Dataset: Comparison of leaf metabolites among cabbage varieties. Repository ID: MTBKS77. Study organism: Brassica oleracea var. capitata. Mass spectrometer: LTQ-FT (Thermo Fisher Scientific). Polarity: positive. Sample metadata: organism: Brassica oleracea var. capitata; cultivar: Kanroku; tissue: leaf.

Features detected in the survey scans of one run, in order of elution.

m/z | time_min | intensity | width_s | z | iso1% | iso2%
540.612 | 4.28 | 1.8e4 | 9 | 3 | 72 | -
236.182 | 4.38 | 7.0e3 | 6 | - | - | -
235.179 | 4.49 | 4.7e4 | 17 | - | - | -
267.951 | 4.49 | 4.5e4 | 7 | - | - | -
1114.554 | 4.49 | 2.7e4 | 9 | - | - | -
1362.266 | 4.49 | 2.3e4 | 9 | - | - | -
612.289 | 4.49 | 1.9e4 | 11 | - | - | -
1080.553 | 4.49 | 1.3e4 | 13 | - | - | -
307.989 | 4.49 | 1.2e4 | 7 | - | - | -
818.397 | 4.49 | 1.0e4 | 20 | 2 | 89 | -
1495.805 | 4.49 | 9.5e3 | 15 | - | - | -
265.956 | 4.49 | 7.2e3 | 13 | - | - | -
540.612 | 4.51 | 4.1e4 | 7 | 3 | 86 | -
609.238 | 4.51 | 3.1e4 | 9 | - | - | -
312.998 | 4.51 | 2.6e4 | 11 | - | - | -
1360.763 | 4.51 | 2.4e4 | 9 | - | - | -
235.183 | 4.51 | 2.1e4 | 7 | - | - | -
380.032 | 4.51 | 2.0e4 | 25 | - | - | -
1120.730 | 4.51 | 1.2e4 | 13 | - | - | -
269.948 | 4.51 | 1.1e4 | 11 | - | - | -
312.000 | 4.51 | 7.1e3 | 9 | - | - | -
311.992 | 4.56 | 2.3e4 | 11 | 1 | 21 | -
834.410 | 4.56 | 1.9e4 | 9 | 2 | 76 | -
1080.890 | 4.56 | 1.2e4 | 13 | - | - | -
1362.767 | 4.56 | 1.2e4 | 19 | - | - | -
570.826 | 4.56 | 1.1e4 | 12 | - | - | -
829.390 | 4.56 | 9.4e3 | 11 | - | - | -
309.986 | 4.56 | 7.3e3 | 9 | - | - | -
580.273 | 4.56 | 6.3e3 | 9 | - | - | -
818.398 | 4.67 | 1.1e4 | 7 | - | - | -
818.368 | 4.67 | 6.4e3 | 24 | - | - | -
540.612 | 4.72 | 2.8e4 | 11 | - | - | -
307.989 | 4.72 | 1.2e4 | 6 | - | - | -
811.902 | 4.85 | 1.3e4 | 19 | - | - | -
609.229 | 4.85 | 1.1e4 | 12 | - | - | -
1102.636 | 4.85 | 1.0e4 | 21 | - | - | -
1080.555 | 4.85 | 9.3e3 | 17 | - | - | -
835.412 | 4.85 | 7.6e3 | 11 | - | - | -
265.954 | 4.88 | 4.9e4 | 17 | - | - | -
810.437 | 4.88 | 4.1e4 | 6 | 2 | 85 | -
609.238 | 4.88 | 3.3e4 | 6 | - | - | -
540.613 | 4.88 | 2.9e4 | 6 | 3 | 75 | -
1360.763 | 4.88 | 2.6e4 | 8 | 1 | 132 | -
810.340 | 4.88 | 2.5e4 | 6 | 2 | 83 | -
380.032 | 4.88 | 2.0e4 | 19 | - | - | -
810.455 | 4.88 | 1.9e4 | 10 | 2 | 80 | -
819.417 | 4.88 | 1.4e4 | 8 | - | - | -
1104.708 | 4.88 | 9.9e3 | 10 | - | - | -
1080.890 | 4.88 | 8.4e3 | 8 | - | - | -
1218.521 | 4.88 | 7.3e3 | 8 | - | - | -
1101.556 | 4.88 | 6.4e3 | 8 | - | - | -
307.994 | 4.91 | 4.4e4 | 19 | - | - | -
311.988 | 4.91 | 1.0e4 | 23 | - | - | -
611.263 | 4.91 | 6.3e3 | 39 | - | - | -
235.176 | 4.93 | 2.5e4 | 39 | 1 | 17 | -
818.871 | 4.93 | 7.6e3 | 14 | - | - | -
821.894 | 4.93 | 6.4e3 | 14 | - | - | -
235.179 | 5.03 | 4.1e4 | 26 | 1 | 10 | -
1101.616 | 5.03 | 1.4e4 | 36 | - | - | -
818.397 | 5.03 | 8.2e3 | 14 | 2 | 100 | -
267.949 | 5.03 | 6.7e3 | 23 | - | - | -
235.183 | 5.16 | 4.0e4 | 9 | - | - | -
1360.768 | 5.16 | 3.8e4 | 8 | 2 | 203 | -
1362.271 | 5.16 | 3.5e4 | 8 | - | - | -
312.998 | 5.16 | 3.2e4 | 8 | - | - | -
1114.557 | 5.16 | 3.1e4 | 8 | 2 | 110 | -
1101.632 | 5.16 | 2.9e4 | 17 | 1 | 68 | 17
834.411 | 5.16 | 2.7e4 | 8 | 2 | 69 | -
641.272 | 5.16 | 2.5e4 | 11 | - | - | -
269.948 | 5.16 | 2.0e4 | 11 | - | - | -
309.986 | 5.16 | 1.7e4 | 9 | - | - | -
610.307 | 5.16 | 1.6e4 | 14 | - | - | -
579.271 | 5.16 | 1.5e4 | 11 | - | - | -
1362.771 | 5.16 | 1.5e4 | 12 | - | - | -
608.276 | 5.16 | 1.3e4 | 9 | - | - | -
626.280 | 5.16 | 1.3e4 | 9 | - | - | -
1217.521 | 5.16 | 1.1e4 | 12 | - | - | -
1101.556 | 5.16 | 8.6e3 | 12 | - | - | -
819.919 | 5.16 | 8.1e3 | 25 | - | - | -
308.997 | 5.16 | 7.3e3 | 8 | - | - | -
267.951 | 5.19 | 1.3e4 | 14 | - | - | -
540.612 | 5.32 | 1.8e4 | 8 | - | - | -
818.396 | 5.32 | 1.0e4 | 8 | - | - | -
812.405 | 5.32 | 6.6e3 | 32 | - | - | -
223.466 | 5.32 | 6.6e3 | 13 | - | - | -
378.025 | 5.32 | 6.5e3 | 44 | - | - | -
835.413 | 5.32 | 6.4e3 | 11 | - | - | -
810.340 | 5.47 | 1.0e4 | 9 | - | - | -
308.977 | 5.58 | 6.9e3 | 7 | - | - | -
625.276 | 5.71 | 4.7e4 | 8 | 1 | 43 | -
1360.761 | 5.71 | 3.9e4 | 8 | 2 | 136 | -
1119.726 | 5.71 | 3.5e4 | 8 | 1 | 33 | -
834.408 | 5.71 | 2.8e4 | 8 | 2 | 61 | -
311.992 | 5.71 | 2.6e4 | 8 | - | - | -
1114.552 | 5.71 | 2.5e4 | 13 | 2 | 151 | -
818.397 | 5.71 | 2.2e4 | 9 | 2 | 50 | -
641.271 | 5.71 | 2.1e4 | 8 | - | - | -
269.948 | 5.71 | 1.8e4 | 8 | - | - | -
657.266 | 5.71 | 1.4e4 | 8 | - | - | -
376.028 | 5.71 | 1.3e4 | 8 | - | - | -
378.031 | 5.71 | 1.3e4 | 20 | - | - | -
818.370 | 5.71 | 1.2e4 | 8 | 2 | 56 | -
579.270 | 5.71 | 1.1e4 | 8 | - | - | -
377.041 | 5.71 | 1.1e4 | 38 | - | - | -
1080.554 | 5.71 | 8.8e3 | 19 | - | - | -
309.986 | 5.71 | 8.3e3 | 8 | - | - | -
1125.759 | 5.71 | 6.8e3 | 9 | - | - | -
377.032 | 5.71 | 6.4e3 | 11 | - | - | -
236.184 | 5.82 | 1.9e4 | 11 | - | - | -
267.951 | 5.85 | 3.8e4 | 15 | - | - | -
540.612 | 5.85 | 2.2e4 | 10 | 3 | 100 | -
810.841 | 5.85 | 1.6e4 | 8 | - | - | -
811.440 | 5.85 | 1.2e4 | 11 | - | - | -
379.038 | 5.85 | 8.7e3 | 17 | - | - | -
811.343 | 5.85 | 7.1e3 | 8 | - | - | -
810.957 | 6.14 | 1.7e4 | 9 | - | - | -
811.905 | 6.14 | 1.4e4 | 13 | - | - | -
376.047 | 6.14 | 1.3e4 | 12 | - | - | -
623.196 | 6.20 | 4.4e4 | 6 | - | - | -
520.181 | 6.20 | 3.7e4 | 6 | - | - | -
384.149 | 6.20 | 3.3e4 | 4 | - | - | -
177.063 | 6.20 | 2.2e4 | 7 | - | - | -
177.059 | 6.20 | 2.0e4 | 7 | - | - | -
519.160 | 6.20 | 1.6e4 | 19 | - | - | -
380.020 | 6.20 | 6.7e3 | 12 | - | - | -
281.083 | 6.22 | 1.6e4 | 10 | - | - | -
147.075 | 6.24 | 8.6e3 | 11 | - | - | -
147.076 | 6.27 | 3.2e4 | 15 | - | - | -
204.087 | 6.27 | 3.1e4 | 7 | - | - | -
361.134 | 6.27 | 2.0e4 | 10 | - | - | -
385.092 | 6.27 | 1.2e4 | 7 | - | - | -
380.031 | 6.29 | 4.3e4 | 16 | - | - | -
414.045 | 6.29 | 1.8e4 | 10 | - | - | -
441.099 | 6.36 | 1.9e4 | 27 | - | - | -
204.087 | 6.36 | 1.6e4 | 13 | - | - | -
836.269 | 6.39 | 4.8e4 | 12 | - | - | -
381.069 | 6.39 | 4.7e4 | 17 | - | - | -
475.176 | 6.39 | 3.8e4 | 14 | - | - | -
249.206 | 6.39 | 3.1e4 | 15 | - | - | -
236.184 | 6.39 | 2.7e4 | 14 | - | - | -
476.160 | 6.39 | 2.5e4 | 29 | - | - | -
723.163 | 6.39 | 2.4e4 | 19 | - | - | -
490.194 | 6.39 | 2.1e4 | 14 | - | - | -
494.138 | 6.39 | 1.8e4 | 23 | - | - | -
343.123 | 6.41 | 4.1e4 | 9 | - | - | -
783.217 | 6.41 | 3.5e4 | 14 | - | - | -
432.171 | 6.41 | 3.4e4 | 14 | - | - | -
458.182 | 6.41 | 3.3e4 | 9 | - | - | -
707.221 | 6.41 | 3.2e4 | 16 | - | - | -
377.041 | 6.41 | 2.7e4 | 14 | - | - | -
364.269 | 6.41 | 2.7e4 | 7 | - | - | -
702.282 | 6.41 | 1.8e4 | 12 | - | - | -
489.177 | 6.41 | 1.2e4 | 17 | - | - | -
490.161 | 6.44 | 5.2e4 | 9 | - | - | -
684.255 | 6.44 | 3.9e4 | 6 | - | - | -
543.132 | 6.44 | 3.8e4 | 13 | - | - | -
458.173 | 6.44 | 3.7e4 | 7 | - | - | -
523.186 | 6.44 | 2.2e4 | 14 | - | - | -
365.105 | 6.44 | 2.1e4 | 17 | - | - | -
490.170 | 6.48 | 5.3e4 | 11 | - | - | -
832.294 | 6.48 | 3.8e4 | 9 | - | - | -
382.082 | 6.51 | 4.8e4 | 16 | - | - | -
383.077 | 6.51 | 2.1e4 | 17 | - | - | -
723.181 | 6.51 | 1.8e4 | 14 | - | - | -
685.209 | 6.51 | 1.2e4 | 8 | - | - | -
965.331 | 6.54 | 2.8e4 | 7 | - | - | -
381.084 | 6.54 | 2.3e4 | 14 | - | - | -
147.076 | 6.54 | 1.6e4 | 8 | - | - | -
644.143 | 6.57 | 4.2e4 | 8 | - | - | -
335.061 | 6.57 | 3.6e4 | 7 | - | - | -
249.206 | 6.57 | 2.9e4 | 13 | - | - | -
222.097 | 6.57 | 2.6e4 | 14 | - | - | -
266.232 | 6.57 | 2.3e4 | 14 | - | - | -
335.056 | 6.57 | 1.9e4 | 8 | - | - | -
462.181 | 6.57 | 1.8e4 | 11 | - | - | -
677.150 | 6.57 | 1.6e4 | 7 | - | - | -
379.038 | 6.60 | 3.4e4 | 23 | - | - | -
302.027 | 6.60 | 2.9e4 | 8 | - | - | -
242.086 | 6.62 | 2.8e4 | 29 | - | - | -
236.184 | 6.62 | 2.3e4 | 7 | - | - | -
343.123 | 6.62 | 1.7e4 | 5 | - | - | -
294.263 | 6.62 | 1.4e4 | 14 | - | - | -
308.000 | 6.62 | 9.8e3 | 14 | - | - | -
147.077 | 6.65 | 2.1e4 | 9 | - | - | -
1139.650 | 6.68 | 3.9e4 | 19 | 1 | 78 | 29
263.015 | 6.68 | 2.0e4 | 14 | - | - | -
540.612 | 6.68 | 2.0e4 | 12 | - | - | -
380.022 | 6.68 | 1.7e4 | 12 | - | - | -
378.043 | 6.68 | 1.2e4 | 14 | - | - | -
376.046 | 6.68 | 7.9e3 | 11 | - | - | -
294.265 | 6.72 | 1.5e4 | 14 | - | - | -
324.207 | 6.72 | 8.9e3 | 9 | - | - | -
242.077 | 6.75 | 4.9e4 | 6 | - | - | -
236.183 | 6.75 | 3.7e4 | 23 | - | - | -
147.076 | 6.75 | 2.6e4 | 12 | - | - | -
571.234 | 6.75 | 1.6e4 | 7 | - | - | -
609.302 | 6.75 | 1.3e4 | 17 | - | - | -
198.185 | 6.75 | 8.5e3 | 12 | - | - | -
1094.361 | 6.77 | 1.9e4 | 6 | - | - | -
612.207 | 6.77 | 1.8e4 | 12 | - | - | -
